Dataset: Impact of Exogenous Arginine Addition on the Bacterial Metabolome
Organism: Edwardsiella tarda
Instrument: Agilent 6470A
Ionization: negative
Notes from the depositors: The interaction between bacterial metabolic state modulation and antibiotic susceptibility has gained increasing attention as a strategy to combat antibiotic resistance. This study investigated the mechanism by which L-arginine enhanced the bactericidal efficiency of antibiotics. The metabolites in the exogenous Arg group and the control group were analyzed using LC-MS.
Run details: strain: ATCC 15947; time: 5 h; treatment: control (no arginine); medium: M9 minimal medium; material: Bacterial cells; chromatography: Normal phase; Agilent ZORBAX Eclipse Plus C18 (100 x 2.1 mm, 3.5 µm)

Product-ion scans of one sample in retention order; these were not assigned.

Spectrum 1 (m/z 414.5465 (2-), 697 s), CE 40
ProductMz | Relative
78.958 | 60
120.961 | 12
146.959 | 10
148.956 | 42
174.954 | 18
217.799 | 11
217.826 | 36
222.924 | 10
250.919 | 21
278.914 | 100

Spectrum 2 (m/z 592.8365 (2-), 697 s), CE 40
ProductMz | Relative
146.960 | 8
152.995 | 61
174.955 | 27
255.233 | 6
267.233 | 36
279.233 | 100
280.236 | 13
296.268 | 4
304.913 | 11
415.226 | 11

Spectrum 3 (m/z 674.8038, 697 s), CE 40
ProductMz | Relative
78.958 | 35
110.984 | 9
152.994 | 15
174.955 | 11
255.232 | 36
256.236 | 27
267.233 | 100
268.236 | 94
278.914 | 24
538.829 | 18

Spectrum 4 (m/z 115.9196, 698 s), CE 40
ProductMz | Relative
99.925 | 31
100.925 | 1
115.920 | 100

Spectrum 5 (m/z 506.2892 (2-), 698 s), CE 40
ProductMz | Relative
78.958 | 30
146.960 | 14
152.995 | 67
174.955 | 23
253.217 | 39
254.220 | 17
255.233 | 37
267.233 | 100
268.237 | 26
506.288 | 48

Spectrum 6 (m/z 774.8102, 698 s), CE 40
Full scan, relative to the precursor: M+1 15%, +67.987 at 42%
ProductMz | Relative
78.958 | 10
146.960 | 50
174.955 | 100
219.019 | 16
219.046 | 19
282.027 | 4
304.913 | 69
434.871 | 52
502.859 | 20

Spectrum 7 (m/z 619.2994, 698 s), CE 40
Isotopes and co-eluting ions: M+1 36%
ProductMz | Relative
78.958 | 68
146.960 | 8
148.956 | 7
152.995 | 100
174.955 | 14
218.116 | 31
278.914 | 15
295.265 | 9
346.903 | 6
421.236 | 36

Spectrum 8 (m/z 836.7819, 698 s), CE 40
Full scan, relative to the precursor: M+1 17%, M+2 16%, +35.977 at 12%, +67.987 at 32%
ProductMz | Relative
78.958 | 9
146.960 | 42
174.955 | 100
224.848 | 5
224.868 | 6
304.913 | 54
335.018 | 4
434.872 | 21
564.831 | 27
632.820 | 5

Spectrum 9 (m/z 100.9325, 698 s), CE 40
ProductMz | Relative
66.095 | 1
85.999 | 3
100.932 | 100

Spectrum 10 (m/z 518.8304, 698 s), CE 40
ProductMz | Relative
78.958 | 100
146.960 | 52
152.995 | 42
167.010 | 57
174.955 | 78
253.218 | 40
267.233 | 80
304.913 | 71
387.158 | 32
450.266 | 28

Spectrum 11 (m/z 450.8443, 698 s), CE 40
ProductMz | Relative
78.958 | 30
146.960 | 16
152.995 | 18
174.955 | 20
196.037 | 5
253.217 | 100
254.221 | 9
281.248 | 10
282.251 | 49
304.913 | 14

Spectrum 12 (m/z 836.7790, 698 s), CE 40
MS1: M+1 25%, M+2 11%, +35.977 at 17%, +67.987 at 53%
ProductMz | Relative
78.958 | 9
146.960 | 52
174.955 | 100
304.914 | 62
434.873 | 21
452.863 | 6
502.857 | 6
564.834 | 33
628.372 | 5
632.827 | 10

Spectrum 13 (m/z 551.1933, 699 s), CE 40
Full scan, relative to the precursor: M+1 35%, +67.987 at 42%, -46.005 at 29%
ProductMz | Relative
78.958 | 77
146.960 | 36
148.955 | 49
164.926 | 35
174.955 | 49
217.997 | 38
267.233 | 39
278.915 | 100
346.900 | 30
505.189 | 41

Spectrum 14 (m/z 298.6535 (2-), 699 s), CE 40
ProductMz | Relative
78.958 | 42
79.956 | 43
98.954 | 17
152.995 | 100
164.926 | 19
168.919 | 14
217.618 | 64
267.232 | 86
268.236 | 17
286.085 | 11

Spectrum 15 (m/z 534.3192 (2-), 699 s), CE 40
ProductMz | Relative
78.958 | 19
152.995 | 17
174.955 | 8
218.511 | 17
218.537 | 6
267.234 | 12
295.264 | 100
330.838 | 8
398.831 | 8
534.321 | 49

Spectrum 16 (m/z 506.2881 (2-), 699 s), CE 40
ProductMz | Relative
78.958 | 37
152.995 | 78
174.955 | 22
218.223 | 17
253.217 | 37
254.220 | 19
255.233 | 42
267.233 | 100
268.236 | 22
506.288 | 49

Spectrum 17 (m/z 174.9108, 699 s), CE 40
ProductMz | Relative
118.965 | 34
146.960 | 100

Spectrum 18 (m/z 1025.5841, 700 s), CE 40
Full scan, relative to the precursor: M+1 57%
ProductMz | Relative
78.958 | 72
96.968 | 7
152.995 | 100
217.946 | 14
267.233 | 56
560.299 | 28
1025.585 | 29

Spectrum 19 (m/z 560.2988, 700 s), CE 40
ProductMz | Relative
78.958 | 41
152.995 | 62
164.926 | 33
174.955 | 34
217.796 | 29
217.823 | 36
267.233 | 100
292.060 | 21
424.845 | 23
560.297 | 60

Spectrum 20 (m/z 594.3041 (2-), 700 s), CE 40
ProductMz | Relative
152.995 | 100
164.926 | 23
174.955 | 25
196.037 | 23
217.706 | 37
267.233 | 35
298.000 | 21
421.236 | 27
548.229 | 53
594.303 | 34

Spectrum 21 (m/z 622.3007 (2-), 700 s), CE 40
ProductMz | Relative
146.960 | 35
152.995 | 100
164.926 | 35
174.955 | 82
217.698 | 24
267.233 | 65
288.936 | 18
304.914 | 43
418.893 | 35
464.275 | 48

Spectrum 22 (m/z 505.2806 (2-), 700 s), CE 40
ProductMz | Relative
78.958 | 50
146.960 | 32
152.995 | 59
164.926 | 26
174.955 | 74
253.217 | 88
267.233 | 100
304.914 | 28
306.913 | 26
436.873 | 31

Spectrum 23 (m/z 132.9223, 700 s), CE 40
ProductMz | Relative
100.932 | 5
115.920 | 100
116.919 | 7
117.917 | 5
132.922 | 10

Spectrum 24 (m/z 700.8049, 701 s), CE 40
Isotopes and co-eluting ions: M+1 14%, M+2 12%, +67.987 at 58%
ProductMz | Relative
78.958 | 7
118.965 | 4
146.960 | 61
152.995 | 6
174.955 | 100
267.234 | 4
304.914 | 52
434.871 | 34
564.829 | 31

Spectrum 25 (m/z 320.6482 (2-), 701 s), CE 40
ProductMz | Relative
102.947 | 12
118.965 | 8
146.939 | 9
146.960 | 58
152.995 | 5
174.955 | 100
191.945 | 4
220.588 | 4
264.896 | 4
276.896 | 8

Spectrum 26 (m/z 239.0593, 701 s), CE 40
ProductMz | Relative
74.989 | 7
91.021 | 4
102.956 | 22
217.796 | 39
217.823 | 8
223.028 | 100

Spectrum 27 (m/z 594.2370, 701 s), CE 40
ProductMz | Relative
78.958 | 87
152.995 | 100
164.926 | 20
174.955 | 22
217.800 | 25
217.827 | 34
267.234 | 27
387.163 | 19
421.237 | 26
548.228 | 26

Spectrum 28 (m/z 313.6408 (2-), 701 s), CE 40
ProductMz | Relative
91.021 | 76
115.920 | 32
146.960 | 52
152.995 | 32
154.950 | 24
174.955 | 77
176.961 | 45
178.949 | 32
182.945 | 28
217.835 | 100

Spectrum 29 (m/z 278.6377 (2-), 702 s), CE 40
ProductMz | Relative
78.958 | 13
120.961 | 75
146.960 | 42
148.956 | 100
152.995 | 30
164.926 | 33
174.955 | 37
222.924 | 26
227.201 | 23
250.920 | 49

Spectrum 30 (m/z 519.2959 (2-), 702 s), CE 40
ProductMz | Relative
78.958 | 86
146.960 | 58
152.995 | 37
164.926 | 31
167.010 | 67
174.955 | 99
267.233 | 100
304.914 | 82
387.161 | 58
519.297 | 25

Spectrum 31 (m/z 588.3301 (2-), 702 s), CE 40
ProductMz | Relative
146.960 | 23
152.995 | 36
174.955 | 46
191.946 | 8
217.822 | 13
292.058 | 17
295.264 | 100
304.913 | 36
520.209 | 15
588.331 | 72

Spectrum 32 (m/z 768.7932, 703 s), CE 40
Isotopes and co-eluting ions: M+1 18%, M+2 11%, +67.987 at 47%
ProductMz | Relative
78.958 | 6
146.960 | 46
174.955 | 100
219.250 | 15
219.276 | 7
304.914 | 49
434.871 | 25
564.830 | 32

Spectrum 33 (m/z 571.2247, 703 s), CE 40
ProductMz | Relative
118.965 | 5
146.960 | 55
174.955 | 100
267.233 | 8
304.914 | 56
434.871 | 49

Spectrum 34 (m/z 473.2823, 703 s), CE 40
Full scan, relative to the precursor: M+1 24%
ProductMz | Relative
78.958 | 8
174.955 | 10
190.927 | 7
200.880 | 14
205.159 | 24
224.851 | 8
224.872 | 8
251.006 | 7
457.252 | 10
473.282 | 100

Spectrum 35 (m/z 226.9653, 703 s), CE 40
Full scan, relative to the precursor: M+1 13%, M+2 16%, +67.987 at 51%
ProductMz | Relative
70.998 | 6
86.993 | 10
102.988 | 16
114.987 | 20
130.982 | 91
142.991 | 5
158.978 | 100
159.979 | 6

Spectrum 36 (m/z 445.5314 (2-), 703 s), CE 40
ProductMz | Relative
78.958 | 42
110.975 | 27
146.960 | 52
150.953 | 43
174.955 | 100
178.948 | 72
218.143 | 54
218.170 | 56
308.906 | 93
401.525 | 32

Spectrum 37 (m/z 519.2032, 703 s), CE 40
ProductMz | Relative
78.958 | 100
146.960 | 86
152.995 | 32
167.011 | 54
174.955 | 96
217.775 | 37
267.233 | 73
304.914 | 85
387.161 | 37
519.204 | 78

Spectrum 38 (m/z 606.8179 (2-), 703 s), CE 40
ProductMz | Relative
148.956 | 11
152.995 | 100
174.955 | 14
218.515 | 10
278.914 | 30
295.264 | 22
328.995 | 14
408.873 | 8
538.828 | 31
574.277 | 9

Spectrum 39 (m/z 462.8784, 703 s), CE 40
ProductMz | Relative
78.958 | 9
102.948 | 5
110.984 | 4
174.955 | 5
227.201 | 11
267.233 | 16
295.264 | 100
395.220 | 8

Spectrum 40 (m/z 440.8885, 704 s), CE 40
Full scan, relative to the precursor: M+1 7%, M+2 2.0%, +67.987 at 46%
ProductMz | Relative
118.965 | 7
146.960 | 63
174.955 | 100
217.932 | 6
304.914 | 88

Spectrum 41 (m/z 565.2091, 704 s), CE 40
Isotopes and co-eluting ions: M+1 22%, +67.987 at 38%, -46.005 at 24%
ProductMz | Relative
78.958 | 33
146.960 | 62
164.926 | 19
167.010 | 22
174.955 | 100
268.974 | 19
304.914 | 73
387.161 | 19
434.871 | 27
519.203 | 36

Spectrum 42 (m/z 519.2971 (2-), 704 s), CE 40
ProductMz | Relative
78.958 | 73
110.984 | 22
146.960 | 60
152.995 | 29
164.926 | 23
167.010 | 55
174.955 | 100
267.233 | 90
304.914 | 89
387.162 | 52

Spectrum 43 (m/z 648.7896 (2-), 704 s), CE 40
ProductMz | Relative
146.960 | 25
152.995 | 100
164.926 | 10
171.005 | 19
174.955 | 46
219.876 | 12
304.913 | 20
397.191 | 13
434.872 | 23
450.271 | 20

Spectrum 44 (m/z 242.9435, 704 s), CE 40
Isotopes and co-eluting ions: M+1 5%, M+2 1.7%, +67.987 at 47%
ProductMz | Relative
118.965 | 19
146.960 | 75
174.955 | 100

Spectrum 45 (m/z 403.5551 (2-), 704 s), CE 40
ProductMz | Relative
78.958 | 100
96.968 | 8
134.046 | 35
152.995 | 8
158.924 | 11
267.233 | 48
336.029 | 5
382.548 | 6
403.555 | 13
728.158 | 6

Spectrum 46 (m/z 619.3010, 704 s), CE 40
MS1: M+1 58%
ProductMz | Relative
78.958 | 62
96.969 | 7
146.960 | 9
148.956 | 7
152.995 | 100
174.955 | 15
217.766 | 33
278.914 | 16
295.264 | 9
421.236 | 40

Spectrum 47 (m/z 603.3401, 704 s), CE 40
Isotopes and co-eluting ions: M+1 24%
ProductMz | Relative
78.958 | 57
146.961 | 5
152.995 | 100
174.956 | 17
267.233 | 28
295.264 | 59
304.913 | 6
307.072 | 15
560.305 | 10
603.343 | 62

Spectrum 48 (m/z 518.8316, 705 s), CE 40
ProductMz | Relative
78.958 | 76
110.984 | 19
146.960 | 76
152.995 | 28
167.011 | 30
174.955 | 100
253.217 | 32
267.233 | 50
304.913 | 82
387.162 | 22

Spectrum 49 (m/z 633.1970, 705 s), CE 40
ProductMz | Relative
78.958 | 13
146.960 | 57
152.995 | 7
167.011 | 8
174.955 | 100
218.269 | 11
304.914 | 60
434.871 | 48
519.203 | 11
564.830 | 9

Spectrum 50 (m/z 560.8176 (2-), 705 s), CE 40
ProductMz | Relative
78.958 | 37
146.960 | 13
152.995 | 52
164.926 | 34
174.955 | 36
218.121 | 27
267.233 | 100
288.937 | 17
294.884 | 21
424.842 | 24

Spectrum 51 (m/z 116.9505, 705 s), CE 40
ProductMz | Relative
99.925 | 100
100.925 | 22

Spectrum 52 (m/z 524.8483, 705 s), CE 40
ProductMz | Relative
78.958 | 21
146.960 | 6
152.995 | 33
153.998 | 6
174.955 | 13
295.264 | 36
296.267 | 100
297.270 | 4

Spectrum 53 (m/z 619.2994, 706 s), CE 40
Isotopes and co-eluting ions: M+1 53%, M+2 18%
ProductMz | Relative
78.958 | 67
146.960 | 8
152.995 | 100
174.955 | 14
220.743 | 17
278.914 | 12
295.264 | 11
414.889 | 8
421.236 | 43
619.302 | 9

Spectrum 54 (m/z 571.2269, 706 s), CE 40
ProductMz | Relative
118.965 | 5
146.960 | 55
174.955 | 100
267.233 | 9
304.914 | 54
434.871 | 51

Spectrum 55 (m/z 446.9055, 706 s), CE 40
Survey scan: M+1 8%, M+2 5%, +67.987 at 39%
ProductMz | Relative
78.958 | 5
136.909 | 4
146.960 | 43
174.955 | 100
219.110 | 14
242.943 | 44
310.930 | 4

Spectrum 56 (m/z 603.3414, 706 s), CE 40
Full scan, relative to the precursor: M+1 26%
ProductMz | Relative
78.958 | 62
116.927 | 5
146.961 | 7
152.995 | 100
174.955 | 12
267.233 | 23
295.264 | 71
307.070 | 21
330.840 | 6
603.342 | 74

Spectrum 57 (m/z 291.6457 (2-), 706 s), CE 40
ProductMz | Relative
78.958 | 33
132.980 | 36
146.960 | 84
152.995 | 75
160.975 | 40
161.947 | 30
174.955 | 100
218.091 | 38
253.218 | 36
267.233 | 24

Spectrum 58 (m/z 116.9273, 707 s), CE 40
ProductMz | Relative
99.925 | 20
100.925 | 4
116.928 | 100

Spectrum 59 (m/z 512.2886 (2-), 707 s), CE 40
ProductMz | Relative
78.958 | 13
152.995 | 38
267.233 | 100
268.236 | 9
512.289 | 46
757.346 | 9

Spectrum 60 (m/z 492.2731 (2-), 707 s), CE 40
ProductMz | Relative
78.958 | 24
152.995 | 42
164.926 | 12
174.956 | 16
227.201 | 46
267.233 | 100
288.936 | 7
295.264 | 43
424.248 | 12
492.268 | 77
